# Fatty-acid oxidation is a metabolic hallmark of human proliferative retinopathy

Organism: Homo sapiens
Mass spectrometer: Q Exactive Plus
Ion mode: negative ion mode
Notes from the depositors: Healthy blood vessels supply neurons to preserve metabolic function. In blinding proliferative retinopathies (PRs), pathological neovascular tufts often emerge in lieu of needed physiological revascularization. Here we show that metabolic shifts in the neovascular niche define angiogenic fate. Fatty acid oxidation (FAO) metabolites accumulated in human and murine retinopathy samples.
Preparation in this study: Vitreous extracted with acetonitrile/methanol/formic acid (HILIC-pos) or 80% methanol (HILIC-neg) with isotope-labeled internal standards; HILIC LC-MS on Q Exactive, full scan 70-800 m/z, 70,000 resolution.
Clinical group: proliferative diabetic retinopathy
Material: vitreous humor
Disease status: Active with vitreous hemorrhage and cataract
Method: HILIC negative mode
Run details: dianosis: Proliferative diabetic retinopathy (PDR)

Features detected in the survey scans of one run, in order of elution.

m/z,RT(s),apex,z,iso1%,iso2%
159.078,250,2.1e5,-,-,-
274.052,250,1.8e5,-,-,-
308.081,250,1.6e5,-,-,-
135.895,250,1.6e5,-,-,-
293.124,250,1.5e5,-,-,-
175.025,250,1.4e5,-,-,-
173.057,250,1.7e6,1,8,10
193.072,250,1.6e6,1,9,-
211.028,250,9.4e5,-,-,-
141.011,250,9.3e5,-,-,-
162.839,250,9.0e5,-,-,-
142.051,250,8.7e5,1,5,-
197.808,250,8.7e5,-,-,-
160.842,250,8.4e5,-,-,-
101.024,250,7.9e5,-,-,-
176.056,250,7.2e5,-,-,-
195.811,250,6.3e5,-,-,-
96.970,250,4.7e5,-,-,-
136.892,250,4.5e5,-,-,-
255.822,250,3.7e5,-,-,-
265.093,250,3.7e5,-,-,-
155.046,250,2.4e5,-,-,-
294.843,250,2.3e5,-,-,-
73.029,250,1.8e5,-,-,-
294.994,250,1.8e5,-,-,-
345.089,250,1.5e5,-,-,-
174.041,250,1.5e5,-,-,-
190.072,250,1.4e5,-,-,-
145.014,250,8.6e5,-,-,-
85.029,250,7.6e5,-,-,-
292.846,250,4.1e5,-,-,-
199.805,250,4.1e5,-,-,-
174.931,250,3.4e5,-,-,-
290.848,250,2.8e5,-,-,-
207.051,250,2.6e5,-,-,-
167.837,250,1.7e5,-,-,-
132.868,250,1.6e5,-,-,-
169.834,250,1.5e5,-,-,-
257.819,251,3.5e5,-,-,-
314.893,251,3.0e5,-,-,-
316.890,251,3.0e5,-,-,-
234.887,251,2.7e5,-,-,-
176.928,251,2.1e5,-,-,-
156.965,251,1.5e5,-,-,-
219.845,251,1.4e5,-,-,-
338.938,251,5.3e5,-,-,-
340.935,251,3.4e5,-,-,-
258.931,251,3.2e5,-,-,-
420.940,251,2.0e5,-,-,-
212.928,251,1.9e5,-,-,-
154.947,251,1.1e6,-,-,-
173.958,251,5.1e5,-,-,-
256.934,251,4.3e5,-,-,-
285.047,251,3.6e5,-,-,-
174.955,251,3.2e5,-,-,-
187.973,251,2.8e5,-,-,-
143.071,251,2.4e5,-,-,-
296.927,251,1.8e5,-,-,-
196.994,251,1.8e5,-,-,-
137.024,251,1.6e5,-,-,-
422.938,251,1.5e5,-,-,-
301.096,252,4.0e5,-,-,-
200.989,252,3.5e5,-,-,-
168.963,252,2.9e5,-,-,-
115.040,252,2.8e5,-,-,-
253.021,252,2.7e5,-,-,-
212.066,252,2.2e5,-,-,-
141.006,252,2.2e5,-,-,-
280.979,252,1.3e6,1,9,38
198.976,252,1.1e6,-,-,-
102.957,252,2.6e5,-,-,-
257.070,252,2.6e5,-,-,-
446.982,252,2.0e5,-,-,-
238.968,252,1.6e5,-,-,-
362.982,252,1.0e6,1,11,39
320.972,252,3.5e5,-,-,-
212.064,252,3.0e5,-,-,-
513.299,252,1.8e5,-,-,-
402.975,252,1.8e5,-,-,-
275.072,252,1.8e5,-,-,-
250.108,252,2.2e5,-,-,-
201.038,252,1.8e5,-,-,-
309.218,252,1.7e5,-,-,-
171.028,253,1.6e6,1,7,-
501.299,253,4.3e5,1,29,39
200.973,253,3.6e5,-,-,-
142.023,253,3.5e5,-,-,-
100.934,253,3.1e5,-,-,-
418.226,253,1.7e5,-,-,-
474.253,253,1.6e5,-,-,-
214.079,253,1.5e5,-,-,-
143.032,253,1.4e5,-,-,-
468.242,253,1.4e5,-,-,-
419.210,253,1.4e5,-,-,-
141.011,253,1.5e6,-,-,-
487.284,253,1.1e6,1,23,42
461.268,253,9.9e5,1,24,33
503.279,253,5.5e5,1,26,39
517.294,253,4.7e5,1,21,36
444.985,253,4.6e5,-,-,-
475.284,253,4.1e5,1,33,34
128.005,253,2.2e5,-,-,-
141.029,253,2.2e5,-,-,-
529.294,253,1.9e5,-,-,-
526.988,253,1.7e5,-,-,-
249.977,253,1.6e5,-,-,-
727.364,253,1.6e5,-,-,-
99.006,253,1.9e6,-,-,-
489.263,253,1.6e5,1,36,-
235.018,254,1.4e5,-,-,-
633.038,255,3.3e5,-,-,-
141.001,255,1.8e5,-,-,-
317.021,255,1.5e5,-,-,-
291.008,255,6.3e5,-,-,-
509.022,255,3.9e5,-,-,-
359.032,255,3.1e5,-,-,-
427.019,255,9.7e5,1,14,-
225.024,255,2.5e5,-,-,-
214.079,255,1.6e5,-,-,-
141.028,255,2.9e5,-,-,-
492.991,255,2.1e5,-,-,-
385.008,255,1.7e5,-,-,-
463.013,256,2.1e5,-,-,-
143.024,256,2.0e5,-,-,-
552.035,256,1.8e5,-,-,-
130.087,256,1.8e5,-,-,-
290.089,256,1.5e5,-,-,-
414.255,256,3.1e5,-,-,-
303.005,256,2.1e5,-,-,-
121.030,256,1.6e5,-,-,-
709.354,256,1.4e5,-,-,-
175.035,256,1.9e5,-,-,-
729.361,256,1.5e5,-,-,-
181.010,257,1.8e6,-,-,-
541.338,257,2.5e5,1,18,-
263.012,257,1.5e6,-,-,-
617.350,257,3.1e5,-,-,-
178.088,257,1.5e5,-,-,-
224.023,257,1.0e6,-,-,-
551.032,257,9.3e5,-,-,-
425.292,257,8.3e5,1,23,-
192.070,257,6.3e5,-,-,-
209.004,257,5.2e5,-,-,-
277.028,257,5.1e5,-,-,-
373.011,257,4.1e5,-,-,-
231.049,257,4.1e5,-,-,-
195.025,257,2.1e5,-,-,-
345.016,257,1.8e6,1,11,-
196.073,257,1.6e6,1,11,-
388.030,257,7.1e5,1,28,-
492.286,257,3.5e5,-,-,-
455.014,257,2.4e5,-,-,-
175.051,257,2.0e5,-,-,-
143.991,257,1.9e5,-,-,-
643.365,257,1.6e5,-,-,-
211.059,257,1.5e5,-,-,-
264.016,258,1.5e5,-,-,-
133.051,258,2.9e5,-,-,-
442.271,258,2.8e5,-,-,-
510.296,258,2.2e5,-,-,-
382.249,258,2.0e5,-,-,-
131.035,258,1.4e5,-,-,-
482.302,258,3.1e5,-,-,-
439.307,258,2.4e5,-,-,-
441.035,258,1.9e5,-,-,-
525.344,258,1.4e6,1,29,4
235.112,258,2.8e5,-,-,-
450.294,258,2.6e5,-,-,-
691.388,258,2.3e5,-,-,-
527.323,258,2.2e5,-,-,-
214.082,258,2.2e5,-,-,-
261.127,258,1.6e5,-,-,-
235.064,258,1.5e5,-,-,-
132.030,259,5.2e5,-,-,-
599.381,259,2.6e5,-,-,-
410.988,259,2.1e5,-,-,-
306.027,259,1.1e6,1,24,-
635.360,259,3.2e5,-,-,-
105.019,259,1.6e6,1,7,-
137.034,259,2.2e5,-,-,-
535.328,259,2.0e5,-,-,-
328.985,259,1.4e5,-,-,-
201.038,260,2.1e5,-,-,-
591.026,260,1.7e5,-,-,-
141.026,260,5.6e5,-,-,-
212.065,260,3.1e5,-,-,-
117.019,260,2.4e5,-,-,-
135.025,260,1.5e5,-,-,-
105.019,260,1.9e6,1,6,-
187.023,260,3.7e5,-,-,-
673.378,260,1.4e5,-,-,-
119.995,261,1.8e5,-,-,-
331.000,261,1.5e5,-,-,-
299.036,261,1.4e5,-,-,-
135.035,261,1.7e5,-,-,-
574.995,261,1.4e5,-,-,-
257.046,262,8.3e5,-,-,-
273.059,262,8.2e5,1,15,-
365.223,262,6.1e5,-,-,-
481.318,262,4.0e5,-,-,-
508.317,262,3.1e5,-,-,-
467.302,262,7.0e5,-,-,-
255.233,262,3.5e5,-,-,-
213.038,262,2.8e5,-,-,-
278.154,262,2.5e5,-,-,-
175.035,262,1.9e5,-,-,-
259.043,262,1.8e5,-,-,-
383.234,262,1.7e5,-,-,-
214.082,262,2.6e5,-,-,-
507.295,262,1.9e5,-,-,-
365.242,262,1.5e5,-,-,-
289.073,262,1.4e5,-,-,-
464.310,262,1.4e5,-,-,-
261.029,263,2.8e5,-,-,-
209.074,263,2.0e5,-,-,-
334.144,263,1.5e5,-,-,-
163.025,263,1.2e6,-,-,-
245.028,263,1.5e5,-,-,-
129.019,263,1.3e6,-,-,-
142.023,263,3.1e5,-,-,-
85.030,263,1.6e5,-,-,-
593.332,263,1.5e5,-,-,-
512.331,263,9.6e5,-,-,-
103.004,263,6.1e5,-,-,-
492.991,263,1.5e5,-,-,-
485.313,264,1.5e6,-,-,-
174.041,264,7.0e5,-,-,-
250.108,264,2.3e5,-,-,-
515.299,264,1.7e5,-,-,-
321.083,264,1.4e5,-,-,-
141.024,264,1.2e6,-,-,-
468.286,264,8.2e5,1,25,-
175.049,264,1.9e5,-,-,-
418.249,264,1.4e5,-,-,-
463.307,264,6.3e5,-,-,-
175.051,264,2.0e5,-,-,-
643.365,264,1.4e5,-,-,-
175.035,265,2.3e5,-,-,-
159.066,265,2.0e5,-,-,-
468.305,265,2.0e5,-,-,-
450.276,265,1.7e5,-,-,-
568.387,265,1.7e5,-,-,-
523.328,265,2.1e5,-,-,-
308.099,265,1.6e5,-,-,-
212.066,265,3.5e5,-,-,-
551.359,265,3.0e5,-,-,-
140.965,266,2.0e5,-,-,-
141.013,266,1.3e6,-,-,-
499.329,266,4.8e5,-,-,-
299.036,266,3.8e5,-,-,-
261.059,266,3.4e5,-,-,-
103.004,266,3.3e5,-,-,-
381.039,266,1.9e5,-,-,-
509.313,266,1.8e5,-,-,-
75.009,266,9.4e5,-,-,-
231.049,266,4.6e5,-,-,-
161.046,266,2.5e5,-,-,-
71.014,266,2.1e5,-,-,-
239.015,266,1.6e5,-,-,-
150.049,266,1.4e5,-,-,-
117.019,267,2.3e5,-,-,-
220.008,267,1.7e5,-,-,-
727.364,267,1.5e5,-,-,-
94.981,267,1.1e6,-,-,-
293.049,267,2.3e5,-,-,-
214.079,267,1.7e5,-,-,-
145.098,267,1.4e6,-,-,-
157.012,267,1.2e6,1,7,-
218.036,267,1.8e5,-,-,-
171.028,267,5.5e5,-,-,-
203.018,267,3.4e5,-,-,-
141.012,268,1.5e6,-,-,-
381.010,268,2.9e5,-,-,-
391.258,268,1.8e5,-,-,-
436.279,268,1.4e5,-,-,-
420.265,268,2.7e5,-,-,-
528.355,268,1.4e5,-,-,-
385.008,268,1.5e5,-,-,-
108.996,269,6.2e5,-,-,-
289.073,269,1.6e5,-,-,-
554.372,269,4.3e5,-,-,-
283.029,269,2.4e5,-,-,-
463.013,269,1.6e5,-,-,-
195.058,269,1.4e5,-,-,-
537.344,270,7.8e5,-,-,-
383.234,270,2.0e5,-,-,-
510.295,270,1.6e5,-,-,-
447.276,270,1.4e5,-,-,-
482.320,270,1.4e5,-,-,-
299.117,270,4.8e5,-,-,-
406.250,270,3.1e5,-,-,-
581.371,270,2.7e5,-,-,-
175.051,270,2.3e5,-,-,-
169.012,270,2.0e5,-,-,-
431.281,270,2.6e5,1,19,-
494.302,270,8.9e5,1,26,-
364.239,270,7.4e5,1,17,-
87.009,270,4.5e5,-,-,-
486.316,270,4.0e5,-,-,-
155.046,270,3.4e5,-,-,-
199.107,270,2.0e5,-,-,-
553.338,270,1.9e5,-,-,-
382.249,270,1.8e5,-,-,-
453.287,270,1.6e5,-,-,-
270.101,270,1.5e5,-,-,-
228.105,270,1.5e5,-,-,-
214.082,271,2.2e5,-,-,-
347.213,271,1.6e5,-,-,-
491.302,271,1.5e5,-,-,-
211.010,271,1.6e5,-,-,-
424.260,271,1.4e5,-,-,-
213.086,271,5.4e5,-,-,-
76.970,271,4.9e5,-,-,-
304.170,271,1.7e5,-,-,-
187.023,271,1.6e5,-,-,-
509.313,271,2.1e5,-,-,-
71.014,271,1.6e5,-,-,-
480.286,271,1.5e5,-,-,-
131.083,272,1.5e6,-,-,-
498.315,272,1.6e5,-,-,-
495.334,272,1.5e5,-,-,-
181.051,272,2.8e5,-,-,-
357.170,272,1.8e5,-,-,-
643.364,272,1.4e5,-,-,-
227.101,272,1.4e6,-,-,-
119.017,272,1.1e6,-,-,-
449.292,272,1.0e6,-,-,-
194.053,272,4.6e5,-,-,-
147.030,272,1.9e5,-,-,-
580.387,272,1.4e5,-,-,-
174.059,272,3.5e5,-,-,-
451.308,272,2.8e5,-,-,-
309.105,272,1.8e5,-,-,-
536.360,272,1.5e5,-,-,-
287.098,272,1.5e5,-,-,-
110.025,273,1.6e5,-,-,-
141.026,273,3.5e5,-,-,-
119.017,273,9.5e5,-,-,-
175.035,273,2.6e5,-,-,-
185.091,273,1.6e5,-,-,-
435.276,274,4.9e5,-,-,-
476.339,274,3.4e5,-,-,-
497.313,275,5.5e5,-,-,-
277.054,275,3.0e5,-,-,-
175.051,275,2.3e5,-,-,-
71.014,275,1.5e5,-,-,-
286.105,275,3.0e5,-,-,-
136.991,275,2.4e5,-,-,-
321.197,275,2.0e5,-,-,-
141.012,275,1.2e6,-,-,-
471.297,275,3.5e5,-,-,-
267.091,275,2.2e5,-,-,-
272.089,275,1.6e5,-,-,-
159.030,275,7.3e5,-,-,-
432.265,275,2.2e5,-,-,-
99.006,276,1.9e6,-,-,-
539.323,276,1.6e5,-,-,-
418.249,276,1.6e5,-,-,-
76.970,276,4.2e5,-,-,-
121.030,276,2.0e5,-,-,-
94.981,276,1.6e6,-,-,-
259.013,276,1.5e5,-,-,-
519.333,276,1.4e5,-,-,-
453.286,277,1.9e5,-,-,-
175.051,277,2.8e5,-,-,-
334.144,277,1.9e5,-,-,-
392.234,277,1.4e5,-,-,-
408.284,278,7.0e5,-,-,-
450.323,278,2.5e5,-,-,-
391.239,278,1.8e5,-,-,-
202.054,278,1.6e5,-,-,-
214.079,278,1.4e5,-,-,-
299.006,278,5.6e5,-,-,-
212.086,278,3.6e5,-,-,-
141.028,278,2.4e5,-,-,-
218.007,278,2.3e5,-,-,-
538.346,278,2.2e5,-,-,-
555.375,278,1.9e5,-,-,-
513.328,278,1.7e5,-,-,-
212.089,278,1.4e5,-,-,-
273.241,278,1.4e5,-,-,-
94.981,278,1.8e6,-,-,-
263.107,278,2.2e5,-,-,-
306.149,278,2.2e5,-,-,-
108.996,278,1.1e6,-,-,-
119.017,278,1.0e6,-,-,-
253.075,278,5.3e5,-,-,-
225.080,278,4.6e5,-,-,-
211.010,278,2.0e5,-,-,-
475.307,279,3.3e5,-,-,-
289.073,279,1.4e5,-,-,-
141.012,279,1.1e6,-,-,-
145.014,279,5.2e5,-,-,-
136.991,279,2.4e5,-,-,-
157.033,279,1.8e5,-,-,-
108.996,280,1.0e6,-,-,-
154.947,280,7.6e5,-,-,-
119.017,280,1.0e6,-,-,-
209.073,280,1.6e5,-,-,-
416.270,280,3.9e5,-,-,-
